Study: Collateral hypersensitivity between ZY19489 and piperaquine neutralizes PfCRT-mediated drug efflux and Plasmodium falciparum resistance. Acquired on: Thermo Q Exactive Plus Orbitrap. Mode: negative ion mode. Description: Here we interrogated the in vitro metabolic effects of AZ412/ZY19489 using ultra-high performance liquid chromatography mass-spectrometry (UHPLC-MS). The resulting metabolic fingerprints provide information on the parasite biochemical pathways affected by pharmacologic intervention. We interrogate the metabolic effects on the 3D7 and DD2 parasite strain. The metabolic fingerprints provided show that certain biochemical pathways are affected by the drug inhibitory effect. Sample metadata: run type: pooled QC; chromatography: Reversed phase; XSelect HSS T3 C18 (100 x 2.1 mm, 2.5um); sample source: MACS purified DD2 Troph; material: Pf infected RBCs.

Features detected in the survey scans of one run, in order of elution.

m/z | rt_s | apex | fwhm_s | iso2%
157.025 | 470 | 4.5e5 | 4 | -
113.036 | 470 | 1.1e5 | 4 | -
126.998 | 470 | 6.8e4 | 5 | -
119.035 | 471 | 4.1e5 | 10 | -
201.802 | 471 | 2.2e5 | 8 | -
203.067 | 471 | 1.6e5 | 4 | -
193.816 | 471 | 9.8e4 | 7 | -
134.031 | 471 | 5.6e5 | 5 | -
114.024 | 471 | 4.4e5 | 5 | -
173.026 | 471 | 3.7e5 | 6 | -
178.038 | 471 | 3.3e5 | 5 | -
149.043 | 471 | 2.3e5 | 4 | -
179.056 | 471 | 2.1e5 | 4 | -
332.241 | 471 | 1.4e5 | 4 | -
318.226 | 471 | 1.2e5 | 4 | -
233.045 | 471 | 1.1e5 | 4 | -
207.048 | 471 | 1.0e5 | 3 | -
194.987 | 471 | 8.9e4 | 3 | -
179.034 | 472 | 6.3e5 | 6 | -
181.030 | 472 | 4.7e5 | 6 | -
190.053 | 472 | 3.1e5 | 4 | 20
180.033 | 472 | 2.3e5 | 6 | -
201.038 | 472 | 2.1e5 | 3 | -
161.023 | 472 | 1.8e5 | 5 | -
189.058 | 472 | 1.5e5 | 5 | -
172.030 | 472 | 8.3e4 | 6 | -
203.035 | 472 | 7.3e4 | 6 | -
148.980 | 472 | 7.2e4 | 5 | -
203.037 | 472 | 7.0e4 | 25 | -
133.031 | 473 | 3.7e5 | 6 | -
171.027 | 473 | 2.3e5 | 6 | -
146.983 | 473 | 2.2e5 | 6 | -
183.025 | 473 | 1.4e5 | 6 | -
205.030 | 473 | 1.2e5 | 9 | -
204.034 | 473 | 8.7e4 | 7 | -
182.029 | 473 | 8.5e4 | 6 | -
160.027 | 473 | 8.5e4 | 5 | -
132.035 | 473 | 8.0e4 | 6 | -
224.040 | 473 | 6.9e4 | 6 | -
225.037 | 473 | 8.7e4 | 4 | -
199.038 | 475 | 6.2e5 | 6 | 3
228.965 | 475 | 1.2e5 | 9 | -
94.981 | 475 | 1.1e5 | 4 | -
268.983 | 476 | 1.7e5 | 9 | -
123.007 | 476 | 9.9e4 | 19 | -
172.010 | 476 | 9.3e4 | 8 | -
164.012 | 478 | 2.7e5 | 6 | -
166.009 | 478 | 9.4e4 | 5 | -
185.994 | 478 | 7.3e4 | 6 | -
130.087 | 478 | 2.7e5 | 78 | -
126.020 | 478 | 1.8e5 | 5 | -
111.004 | 479 | 1.7e5 | 40 | -
121.011 | 479 | 1.4e5 | 70 | -
131.010 | 479 | 9.4e4 | 29 | -
110.008 | 479 | 7.9e4 | 39 | -
85.008 | 479 | 7.9e4 | 26 | -
156.011 | 481 | 6.8e4 | 40 | -
129.015 | 483 | 9.4e4 | 54 | -
152.019 | 484 | 6.0e5 | 79 | -
154.015 | 484 | 3.1e5 | 55 | -
151.023 | 484 | 1.7e5 | 80 | -
116.973 | 484 | 1.4e5 | 38 | -
211.074 | 484 | 1.0e5 | 33 | -
133.009 | 484 | 7.0e4 | 79 | -
167.031 | 484 | 6.7e4 | 64 | -
157.007 | 485 | 9.4e4 | 40 | -
325.116 | 485 | 8.1e4 | 7 | -
155.011 | 486 | 4.4e5 | 54 | -
175.017 | 487 | 8.5e4 | 40 | -
173.022 | 487 | 7.3e4 | 56 | -
174.021 | 487 | 7.1e4 | 40 | -
194.095 | 488 | 7.8e4 | 53 | -
153.018 | 490 | 8.7e4 | 63 | -
109.009 | 494 | 1.5e5 | 67 | -
195.043 | 494 | 6.7e4 | 42 | -
334.034 | 494 | 4.9e5 | 8 | -
163.061 | 494 | 3.6e5 | 132 | -
211.001 | 494 | 2.0e5 | 8 | -
290.044 | 495 | 7.6e4 | 8 | -
181.072 | 496 | 1.7e5 | 132 | -
110.985 | 496 | 1.1e5 | 8 | -
249.055 | 496 | 1.1e5 | 5 | -
229.012 | 497 | 2.2e5 | 21 | -
176.037 | 500 | 3.9e5 | 96 | -
119.035 | 500 | 2.1e5 | 3 | -
101.005 | 500 | 1.5e5 | 82 | -
247.094 | 501 | 1.5e5 | 6 | -
119.035 | 503 | 1.8e5 | 4 | -
178.973 | 503 | 1.0e5 | 71 | -
198.022 | 505 | 9.3e4 | 69 | -
150.056 | 506 | 7.3e4 | 84 | -
199.018 | 507 | 9.3e4 | 71 | -
135.045 | 508 | 4.0e5 | 104 | -
175.098 | 508 | 1.5e5 | 81 | -
133.051 | 508 | 7.8e4 | 11 | -
161.026 | 510 | 7.1e4 | 46 | -
108.012 | 510 | 7.1e4 | 64 | -
159.011 | 511 | 1.3e5 | 98 | -
99.045 | 512 | 1.1e5 | 97 | -
174.046 | 512 | 1.1e5 | 75 | -
175.042 | 513 | 4.7e5 | 72 | -
119.035 | 513 | 2.1e5 | 15 | -
205.053 | 515 | 7.4e4 | 77 | -
160.062 | 517 | 7.5e4 | 8 | -
328.059 | 518 | 2.7e5 | 8 | -
404.054 | 519 | 7.5e4 | 8 | -
196.026 | 520 | 1.1e5 | 73 | -
146.027 | 522 | 7.7e4 | 118 | -
150.023 | 526 | 1.0e5 | 69 | -
158.082 | 526 | 1.3e5 | 99 | -
159.066 | 526 | 1.3e5 | 96 | -
219.087 | 528 | 2.6e5 | 47 | -
151.020 | 531 | 1.3e5 | 71 | -
155.002 | 531 | 1.3e5 | 104 | -
197.022 | 531 | 1.1e5 | 71 | -
130.944 | 532 | 6.7e4 | 84 | -
161.026 | 536 | 7.2e4 | 32 | -
141.092 | 537 | 4.3e5 | 112 | -
219.087 | 538 | 2.7e5 | 8 | -
119.035 | 538 | 1.6e5 | 37 | -
105.017 | 540 | 1.7e5 | 57 | -
223.020 | 540 | 1.4e5 | 91 | -
171.139 | 540 | 1.0e5 | 316 | -
127.001 | 544 | 3.2e5 | 71 | -
130.051 | 544 | 8.1e4 | 8 | -
112.986 | 546 | 7.0e4 | 88 | -
184.002 | 546 | 1.9e5 | 27 | -
104.021 | 549 | 7.8e4 | 55 | -
219.087 | 551 | 2.7e5 | 33 | -
124.984 | 558 | 4.7e5 | 7 | -
143.991 | 558 | 3.1e5 | 9 | -
161.914 | 559 | 7.6e4 | 8 | -
243.899 | 559 | 1.5e5 | 8 | -
105.017 | 565 | 1.7e5 | 10 | -
104.021 | 565 | 7.9e4 | 10 | -
204.124 | 565 | 7.0e4 | 45 | -
175.042 | 566 | 3.0e5 | 15 | -
100.040 | 566 | 2.5e5 | 78 | -
155.011 | 566 | 9.6e4 | 18 | -
174.046 | 567 | 7.3e4 | 128 | -
85.029 | 568 | 1.3e5 | 59 | -
140.108 | 568 | 1.1e5 | 207 | -
177.021 | 568 | 9.5e4 | 14 | -
280.177 | 568 | 9.1e4 | 202 | -
133.031 | 568 | 7.3e4 | 10 | -
115.021 | 569 | 6.7e4 | 10 | -
87.009 | 570 | 3.2e5 | 9 | -
322.045 | 570 | 2.9e5 | 13 | -
259.023 | 584 | 8.5e4 | 32 | -
218.140 | 590 | 5.1e5 | 3 | -
218.140 | 593 | 5.5e5 | 5 | -
993.658 | 596 | 1.7e5 | 6 | -
662.604 | 596 | 4.0e5 | 7 | -
540.054 | 596 | 3.8e5 | 8 | 3
694.129 | 596 | 2.3e5 | 8 | -
744.107 | 596 | 1.0e5 | 12 | -
692.114 | 596 | 7.4e4 | 8 | -
214.182 | 597 | 4.1e5 | 25 | -
308.208 | 598 | 1.1e5 | 139 | -
214.182 | 601 | 4.8e5 | 4 | -
214.182 | 604 | 5.0e5 | 3 | -
175.042 | 604 | 2.6e5 | 32 | -
306.193 | 604 | 7.4e4 | 363 | -
214.182 | 606 | 5.0e5 | 3 | -
322.188 | 606 | 6.8e4 | 249 | -
214.182 | 610 | 5.3e5 | 3 | -
168.991 | 610 | 1.1e5 | 17 | -
175.042 | 613 | 2.7e5 | 80 | -
214.182 | 614 | 6.0e5 | 6 | -
214.182 | 624 | 6.7e5 | 8 | -
145.051 | 629 | 1.6e5 | 8 | -
306.050 | 643 | 7.9e4 | 9 | -
160.936 | 647 | 1.5e5 | 160 | -
217.003 | 648 | 5.3e5 | 74 | -
219.088 | 653 | 1.5e5 | 78 | -
133.051 | 654 | 7.3e4 | 41 | -
219.088 | 666 | 1.7e5 | 6 | -
218.104 | 668 | 8.1e4 | 71 | -
219.088 | 669 | 1.6e5 | 3 | -
218.104 | 673 | 8.7e4 | 4 | -
217.003 | 674 | 4.9e5 | 11 | -
147.066 | 675 | 1.5e5 | 7 | -
157.087 | 681 | 5.7e5 | 33 | -
218.104 | 684 | 1.1e5 | 17 | -
205.072 | 684 | 6.7e4 | 46 | -
157.087 | 686 | 5.9e5 | 6 | -
369.022 | 688 | 2.2e5 | 7 | -
695.089 | 688 | 8.9e4 | 5 | -
116.035 | 691 | 2.3e5 | 27 | -
173.082 | 693 | 4.4e5 | 17 | -
223.020 | 698 | 1.2e5 | 203 | -
171.067 | 700 | 3.5e5 | 3 | -
157.087 | 703 | 6.0e5 | 14 | -
195.033 | 703 | 3.2e5 | 7 | 4
127.040 | 703 | 6.8e4 | 9 | -
157.087 | 706 | 6.0e5 | 5 | -
172.098 | 708 | 5.9e5 | 32 | -
174.899 | 708 | 1.1e5 | 5 | -
172.901 | 708 | 1.1e5 | 5 | -
339.040 | 709 | 3.1e5 | 6 | -
205.072 | 709 | 8.0e4 | 9 | -
158.025 | 711 | 1.8e5 | 7 | -
177.077 | 712 | 2.9e5 | 67 | -
154.015 | 712 | 8.0e4 | 49 | -
179.015 | 714 | 6.9e4 | 34 | -
172.098 | 715 | 6.5e5 | 13 | -
153.016 | 715 | 4.3e5 | 26 | -
152.019 | 715 | 3.1e5 | 64 | -
155.011 | 715 | 1.1e5 | 43 | -
133.009 | 715 | 8.0e4 | 65 | -
260.187 | 715 | 6.8e4 | 373 | -
261.038 | 716 | 6.7e5 | 6 | -
205.072 | 716 | 9.5e4 | 3 | -
259.023 | 718 | 1.3e5 | 13 | -
248.033 | 722 | 1.8e5 | 6 | -
217.089 | 723 | 6.7e4 | 32 | -
157.087 | 724 | 6.4e5 | 11 | -
116.035 | 724 | 3.2e5 | 28 | -
219.088 | 724 | 5.0e5 | 88 | -
218.104 | 727 | 2.1e5 | 29 | -
205.072 | 728 | 1.0e5 | 27 | -
122.025 | 728 | 7.8e4 | 6 | -
344.245 | 729 | 1.1e5 | 385 | -
217.003 | 730 | 6.2e5 | 9 | -
210.150 | 730 | 3.0e5 | 13 | -
483.185 | 730 | 2.7e5 | 7 | -
209.059 | 730 | 1.4e5 | 37 | -
262.130 | 730 | 7.3e4 | 32 | -
344.281 | 731 | 9.1e4 | 7 | -
127.001 | 732 | 1.8e5 | 205 | -
199.023 | 733 | 1.0e5 | 6 | -
157.087 | 734 | 5.9e5 | 13 | -
299.006 | 734 | 1.3e5 | 23 | -
201.026 | 737 | 7.0e4 | 20 | -
202.988 | 738 | 2.8e5 | 29 | -
218.007 | 739 | 1.0e5 | 25 | -
155.035 | 741 | 2.4e5 | 6 | -
111.045 | 741 | 1.0e5 | 6 | -
232.119 | 743 | 5.7e5 | 173 | -
245.035 | 743 | 1.5e5 | 46 | -
151.040 | 745 | 9.3e4 | 6 | -
488.237 | 745 | 8.4e4 | 7 | -
205.072 | 747 | 9.5e4 | 32 | -
179.015 | 747 | 7.2e4 | 8 | -
219.143 | 752 | 1.2e5 | 305 | -
394.124 | 752 | 8.6e4 | 7 | -
204.124 | 752 | 6.8e4 | 49 | -
183.028 | 759 | 9.6e4 | 26 | -
179.015 | 759 | 7.8e4 | 14 | -
354.129 | 760 | 7.6e4 | 5 | -
246.171 | 762 | 2.1e5 | 247 | -
207.049 | 762 | 1.1e5 | 27 | -
152.072 | 762 | 8.6e4 | 7 | -
142.051 | 763 | 1.1e5 | 19 | -
157.087 | 767 | 6.6e5 | 13 | -
115.004 | 767 | 1.4e5 | 13 | -
200.166 | 767 | 1.4e5 | 53 | -
245.114 | 769 | 1.5e5 | 7 | -
474.236 | 769 | 6.9e4 | 7 | -
168.067 | 772 | 3.3e5 | 80 | -
169.048 | 773 | 4.6e5 | 50 | -
247.057 | 773 | 2.5e5 | 6 | -
161.082 | 776 | 1.7e5 | 10 | -
151.020 | 777 | 2.0e5 | 63 | -
147.047 | 777 | 6.7e4 | 194 | -
194.031 | 777 | 1.6e5 | 62 | -
318.095 | 777 | 7.4e4 | 6 | -
304.079 | 777 | 6.9e4 | 12 | -
275.089 | 779 | 6.2e5 | 6 | -
195.027 | 779 | 1.7e5 | 62 | -
159.030 | 780 | 2.6e5 | 10 | -
150.024 | 780 | 1.5e5 | 63 | -
151.023 | 780 | 1.1e5 | 137 | -
131.014 | 780 | 8.2e4 | 62 | -
131.035 | 782 | 3.0e5 | 10 | -
182.046 | 782 | 1.5e5 | 6 | -
238.038 | 782 | 1.0e5 | 61 | -
239.034 | 782 | 8.8e4 | 54 | -
218.031 | 783 | 1.2e5 | 59 | -
219.028 | 784 | 1.0e5 | 55 | -
179.015 | 784 | 8.7e4 | 34 | -
262.038 | 785 | 9.4e4 | 48 | -
205.072 | 785 | 7.7e4 | 7 | -
243.062 | 786 | 8.1e4 | 6 | -
261.073 | 786 | 3.5e5 | 7 | -
219.031 | 786 | 8.6e4 | 58 | -
269.039 | 787 | 1.0e5 | 6 | -
192.096 | 788 | 2.4e5 | 16 | -
229.047 | 788 | 1.6e5 | 6 | -
221.023 | 788 | 1.4e5 | 62 | -
218.104 | 788 | 9.3e4 | 4 | -
196.026 | 789 | 2.0e5 | 64 | -
197.023 | 789 | 2.0e5 | 64 | -
220.027 | 789 | 1.8e5 | 62 | -
187.061 | 789 | 8.5e4 | 13 | -
195.030 | 789 | 7.2e4 | 63 | -
346.126 | 790 | 3.2e5 | 6 | -
176.039 | 790 | 2.5e5 | 6 | -
257.039 | 790 | 1.5e5 | 6 | -
189.077 | 790 | 1.3e5 | 14 | -
351.080 | 790 | 1.3e5 | 4 | -
234.135 | 790 | 9.8e4 | 98 | -
291.042 | 790 | 8.9e4 | 4 | -
290.046 | 790 | 6.7e4 | 4 | -
373.062 | 791 | 9.3e4 | 5 | -
218.103 | 791 | 9.1e4 | 3 | -
174.114 | 792 | 8.0e4 | 232 | -
147.030 | 796 | 2.9e5 | 8 | -
258.208 | 796 | 1.1e5 | 26 | -
218.104 | 796 | 9.2e4 | 4 | -
147.066 | 796 | 9.1e4 | 21 | -
385.017 | 796 | 8.0e4 | 6 | -
360.142 | 797 | 6.9e4 | 6 | -
202.109 | 798 | 9.8e4 | 22 | -
159.011 | 799 | 4.6e5 | 2 | -
245.032 | 801 | 2.0e5 | 8 | 21
158.014 | 801 | 1.6e5 | 8 | -
159.011 | 801 | 6.2e5 | 6 | 61
203.018 | 801 | 3.3e5 | 9 | -
290.035 | 801 | 1.7e5 | 7 | -
202.021 | 801 | 1.7e5 | 9 | -
181.013 | 801 | 1.7e5 | 5 | -
291.032 | 801 | 1.6e5 | 7 | -
215.018 | 801 | 1.0e5 | 5 | 79
160.010 | 801 | 9.4e4 | 7 | -
303.229 | 801 | 6.7e4 | 18 | -
275.022 | 802 | 5.5e5 | 4 | -
223.024 | 802 | 1.6e5 | 7 | -
274.026 | 802 | 1.5e5 | 4 | -
289.018 | 802 | 8.8e4 | 4 | -
222.028 | 802 | 8.8e4 | 7 | -
235.027 | 802 | 8.0e4 | 6 | -
411.128 | 803 | 9.5e4 | 5 | -
289.038 | 804 | 8.3e4 | 7 | -
263.036 | 805 | 8.3e4 | 5 | -
261.040 | 806 | 3.2e5 | 6 | -
260.044 | 806 | 2.6e5 | 5 | -
173.026 | 806 | 1.6e5 | 5 | -
129.019 | 806 | 1.2e5 | 5 | -
302.100 | 807 | 7.6e4 | 6 | -
633.127 | 808 | 5.6e5 | 10 | 7
917.222 | 808 | 3.0e5 | 5 | -
306.077 | 808 | 8.9e4 | 6 | -
928.213 | 808 | 8.6e4 | 6 | -
145.051 | 808 | 4.5e5 | 8 | -
228.197 | 808 | 3.2e5 | 28 | -
112.041 | 808 | 2.4e5 | 12 | -
218.065 | 808 | 1.4e5 | 11 | -
306.067 | 808 | 1.1e5 | 7 | -
217.069 | 810 | 7.3e4 | 10 | -
554.124 | 812 | 5.2e5 | 6 | 8
117.056 | 812 | 2.9e5 | 24 | -
338.067 | 813 | 4.3e5 | 6 | 5
131.035 | 813 | 3.6e5 | 8 | -
174.041 | 813 | 9.0e4 | 6 | -
171.066 | 814 | 2.0e5 | 11 | -
154.087 | 814 | 2.9e5 | 27 | -
354.062 | 816 | 2.3e5 | 6 | -
378.098 | 816 | 8.1e4 | 6 | -
179.015 | 816 | 6.8e4 | 3 | -
174.957 | 816 | 5.0e5 | 19 | -
275.089 | 816 | 2.7e5 | 6 | -
259.130 | 816 | 2.6e5 | 6 | -
417.200 | 816 | 1.1e5 | 6 | -
245.078 | 817 | 9.9e4 | 6 | -
188.057 | 818 | 3.2e5 | 6 | -
231.062 | 818 | 2.1e5 | 6 | -
195.027 | 820 | 1.6e5 | 12 | -
188.093 | 820 | 1.1e5 | 11 | -
262.038 | 820 | 1.1e5 | 15 | -
242.213 | 820 | 8.5e4 | 22 | -
218.104 | 820 | 9.4e4 | 28 | -
112.986 | 821 | 3.1e5 | 10 | -
174.957 | 821 | 6.2e5 | 5 | -
161.046 | 824 | 4.0e5 | 15 | -
364.083 | 825 | 9.4e4 | 6 | -
261.020 | 826 | 2.6e5 | 4 | -
260.024 | 826 | 2.1e5 | 5 | -
376.137 | 826 | 1.7e5 | 6 | -
313.018 | 826 | 1.3e5 | 4 | -
259.025 | 826 | 1.1e5 | 6 | -
197.082 | 826 | 7.9e4 | 9 | -
293.047 | 826 | 7.5e4 | 5 | -
219.124 | 826 | 7.5e4 | 48 | -
211.023 | 826 | 7.1e4 | 5 | -
166.996 | 826 | 2.3e5 | 6 | -
258.029 | 826 | 8.9e4 | 6 | -
153.056 | 826 | 7.7e4 | 26 | -
218.067 | 826 | 7.4e4 | 5 | -
190.055 | 827 | 8.0e4 | 6 | -
217.089 | 828 | 7.4e4 | 13 | -
219.085 | 828 | 7.2e4 | 10 | -
192.096 | 828 | 5.5e5 | 9 | -
443.125 | 829 | 8.3e4 | 6 | -
254.104 | 829 | 8.1e4 | 6 | -
193.097 | 829 | 6.8e4 | 8 | -
161.082 | 831 | 6.6e5 | 10 | -
130.051 | 831 | 3.2e5 | 10 | -
202.988 | 831 | 1.3e5 | 29 | -
174.085 | 831 | 7.6e4 | 13 | -
